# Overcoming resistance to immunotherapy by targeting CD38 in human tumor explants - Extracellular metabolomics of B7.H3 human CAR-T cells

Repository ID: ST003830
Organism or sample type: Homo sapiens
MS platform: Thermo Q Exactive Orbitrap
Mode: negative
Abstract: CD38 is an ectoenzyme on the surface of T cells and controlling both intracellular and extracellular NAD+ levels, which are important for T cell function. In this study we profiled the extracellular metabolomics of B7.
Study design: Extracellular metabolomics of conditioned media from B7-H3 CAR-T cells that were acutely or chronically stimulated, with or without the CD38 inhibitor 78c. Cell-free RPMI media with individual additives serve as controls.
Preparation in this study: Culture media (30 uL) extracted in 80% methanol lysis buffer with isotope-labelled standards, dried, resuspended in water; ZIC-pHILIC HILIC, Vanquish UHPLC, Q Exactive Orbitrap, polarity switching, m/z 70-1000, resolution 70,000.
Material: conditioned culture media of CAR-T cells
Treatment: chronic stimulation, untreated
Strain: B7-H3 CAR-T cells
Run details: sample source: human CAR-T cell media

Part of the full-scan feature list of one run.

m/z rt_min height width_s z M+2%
267.033 10.26 6.1e5 18 - -
364.984 10.26 3.6e5 16 - -
373.084 10.26 3.5e5 13 - -
538.147 10.26 3.0e5 9 - -
367.076 10.26 2.4e5 18 - -
193.035 10.28 4.4e5 12 - -
157.014 10.28 3.4e5 32 - -
320.079 10.28 3.0e5 20 - -
208.028 10.30 1.2e6 15 - -
253.032 10.30 8.4e5 12 - -
164.049 10.30 4.2e5 13 - -
301.067 10.32 4.5e5 13 - -
341.108 10.32 3.9e5 28 - -
371.046 10.32 3.0e5 16 - -
442.962 10.32 3.0e5 15 - -
73.029 10.33 1.7e6 27 - -
382.079 10.33 1.6e6 10 1 -
337.041 10.33 9.2e5 28 1 -
381.083 10.33 4.0e5 13 - -
355.051 10.33 3.2e5 20 - -
296.037 10.35 1.1e6 16 - -
219.050 10.35 1.1e6 9 - -
378.065 10.35 5.9e5 13 - -
339.056 10.35 5.4e5 14 - -
316.064 10.35 5.1e5 10 - -
196.025 10.35 4.7e5 13 - -
274.002 10.35 3.5e5 16 - -
396.076 10.35 3.2e5 9 - -
318.094 10.35 3.0e5 12 - -
218.030 10.37 1.3e6 39 - -
390.981 10.37 1.3e6 28 - -
468.958 10.39 3.8e5 15 - -
168.990 10.39 2.4e5 10 - -
85.029 10.41 2.6e6 9 - -
347.042 10.41 6.6e5 15 - -
361.017 10.41 5.5e5 9 - -
117.036 10.41 3.1e5 23 - -
365.053 10.43 6.8e5 21 - -
389.985 10.43 3.2e5 28 - -
113.005 10.43 2.7e5 15 - -
486.023 10.43 2.5e5 13 - -
405.028 10.45 9.5e5 13 - -
363.037 10.45 6.5e5 21 1 -
258.038 10.45 4.6e5 9 - -
116.983 10.45 3.4e5 21 - -
251.017 10.45 3.0e5 15 - -
173.957 10.45 2.7e5 42 - -
294.993 10.47 2.0e6 17 1 -
152.980 10.47 1.7e6 15 1 -
423.038 10.47 1.5e6 14 - -
487.019 10.47 1.3e6 14 1 -
245.030 10.47 1.3e6 16 1 -
217.016 10.47 1.1e6 16 - -
343.028 10.47 8.7e5 13 1 -
441.049 10.47 7.3e5 12 - -
313.003 10.47 6.8e5 17 - -
293.996 10.47 5.5e5 17 - -
213.001 10.47 4.0e5 15 - -
395.027 10.47 3.6e5 9 - -
559.059 10.47 3.6e5 9 - -
362.041 10.47 2.8e5 18 - -
301.017 10.47 2.7e5 7 - -
129.023 10.47 2.6e5 21 - -
130.022 10.49 2.6e6 21 1 -
130.087 10.49 2.3e6 68 - -
454.088 10.49 1.9e6 12 - -
130.998 10.49 7.0e5 20 - -
228.051 10.49 6.2e5 17 - -
281.027 10.49 5.5e5 12 - -
505.030 10.49 4.9e5 12 - -
147.036 10.49 4.7e5 20 - -
381.048 10.49 3.8e5 20 - -
147.034 10.49 3.5e5 17 - -
319.047 10.49 2.8e5 17 - -
76.970 10.51 1.5e6 101 - -
361.038 10.51 5.7e5 14 - -
250.986 10.51 3.6e5 16 - -
273.072 10.51 3.2e5 13 - -
446.074 10.51 2.9e5 13 - -
253.049 10.51 2.7e5 12 - -
251.003 10.51 2.5e5 23 - -
502.979 10.53 5.9e5 8 - -
629.697 10.53 4.4e5 7 2 -
475.007 10.53 3.4e5 7 - -
520.989 10.53 3.2e5 12 - -
74.006 10.53 2.8e5 5 - -
96.977 10.55 8.4e5 97 - -
431.043 10.55 6.9e5 8 - -
191.011 10.55 6.1e5 16 - -
131.023 10.55 3.5e5 18 - -
208.046 10.55 3.1e5 16 - -
342.990 10.55 3.0e5 7 - -
83.014 10.57 1.5e6 23 - -
71.014 10.57 1.5e6 21 - -
95.980 10.57 1.3e6 100 - -
501.022 10.57 1.3e6 6 - -
453.025 10.57 1.3e6 7 1 -
443.013 10.57 8.1e5 13 - -
413.032 10.57 5.1e5 6 - -
191.026 10.57 5.1e5 18 - -
471.035 10.57 4.2e5 8 - -
233.077 10.57 3.9e5 9 - -
369.043 10.57 3.7e5 6 - -
523.005 10.57 3.6e5 6 - -
325.053 10.57 2.7e5 6 - -
425.002 10.58 1.4e6 13 1 -
387.053 10.58 7.3e5 7 - -
74.007 10.58 6.0e5 7 - -
117.996 10.58 4.3e5 8 - -
294.082 10.58 4.2e5 8 - -
399.041 10.58 3.6e5 16 - -
146.975 10.58 2.8e5 18 - -
228.996 10.58 2.8e5 6 - -
129.014 10.58 2.8e5 8 - -
153.980 10.58 2.6e5 8 - -
151.984 10.60 2.8e6 9 - -
75.008 10.60 2.1e6 15 - -
78.959 10.60 1.7e6 6 - -
358.975 10.60 1.6e6 6 - -
276.972 10.60 4.7e5 8 - -
265.056 10.60 4.5e5 13 - -
439.029 10.60 4.3e5 7 - -
310.978 10.60 4.3e5 6 - -
175.984 10.60 3.8e5 20 - -
249.026 10.60 3.2e5 10 - -
307.077 10.60 2.9e5 8 - -
243.007 10.60 2.7e5 7 - -
258.061 10.60 2.6e5 15 - -
424.041 10.62 8.6e5 6 - -
330.952 10.62 7.5e5 6 - -
379.032 10.62 7.3e5 7 - -
242.030 10.62 6.2e5 10 - -
456.952 10.62 5.2e5 6 - -
341.072 10.62 4.8e5 38 - -
397.043 10.62 4.2e5 6 - -
374.959 10.62 2.9e5 7 - -
406.031 10.64 1.7e6 6 - -
395.027 10.64 4.1e5 5 - -
423.022 10.64 3.9e5 3 - -
394.959 10.66 2.2e6 5 - -
296.982 10.66 2.0e6 7 - -
118.951 10.66 7.2e5 31 - -
314.992 10.66 6.9e5 8 - -
434.969 10.66 5.3e5 6 - -
295.985 10.66 5.1e5 6 - -
304.991 10.66 4.2e5 8 - -
245.971 10.66 3.9e5 9 - -
124.007 10.66 2.5e5 8 - -
245.006 10.68 4.9e5 10 - -
393.962 10.68 4.5e5 5 - -
198.917 10.70 1.6e6 20 - -
194.935 10.70 9.3e5 9 - -
96.943 10.70 5.8e5 13 - -
229.011 10.70 5.7e5 13 - -
234.913 10.70 5.5e5 29 - -
96.958 10.70 5.2e5 7 - -
274.140 10.70 3.0e5 9 - -
117.036 10.70 2.4e5 12 - -
166.051 10.70 2.4e5 37 - -
652.757 10.72 8.8e5 10 - -
360.876 10.72 7.2e5 9 - -
300.909 10.72 5.4e5 12 - -
256.910 10.72 5.1e5 10 - -
296.894 10.72 4.6e5 10 - -
228.027 10.72 4.4e5 9 - -
276.885 10.72 3.7e5 6 - -
314.892 10.72 2.9e5 10 - -
526.832 10.72 2.7e5 16 - -
586.854 10.74 1.8e6 7 - -
510.859 10.74 1.6e6 14 - -
684.833 10.74 1.3e6 7 - -
496.862 10.74 1.2e6 15 - -
397.889 10.74 9.8e5 15 - -
394.846 10.74 9.7e5 10 - -
134.943 10.74 7.6e5 13 - -
782.810 10.74 7.4e5 5 - -
608.835 10.74 7.0e5 10 - -
255.912 10.74 7.0e5 9 - -
88.988 10.74 6.9e5 30 - -
732.723 10.74 6.8e5 10 - -
634.746 10.74 6.5e5 7 - -
428.856 10.74 6.3e5 16 - -
296.869 10.74 4.7e5 12 - -
308.057 10.74 4.2e5 13 - -
371.025 10.74 3.7e5 19 - -
410.918 10.74 2.7e5 9 - -
316.909 10.74 2.5e5 10 - -
352.890 10.74 2.5e5 7 - -
132.946 10.76 2.2e6 13 - -
316.868 10.76 1.4e6 10 - -
343.102 10.76 1.2e6 9 - -
140.976 10.76 1.2e6 14 - -
175.946 10.76 6.7e5 14 - -
458.852 10.76 5.2e5 21 - -
156.936 10.76 3.7e5 9 - -
80.964 10.76 3.6e5 18 - -
386.835 10.76 3.6e5 9 - -
139.980 10.76 3.5e5 10 - -
432.856 10.76 3.5e5 19 - -
256.917 10.76 3.5e5 10 - -
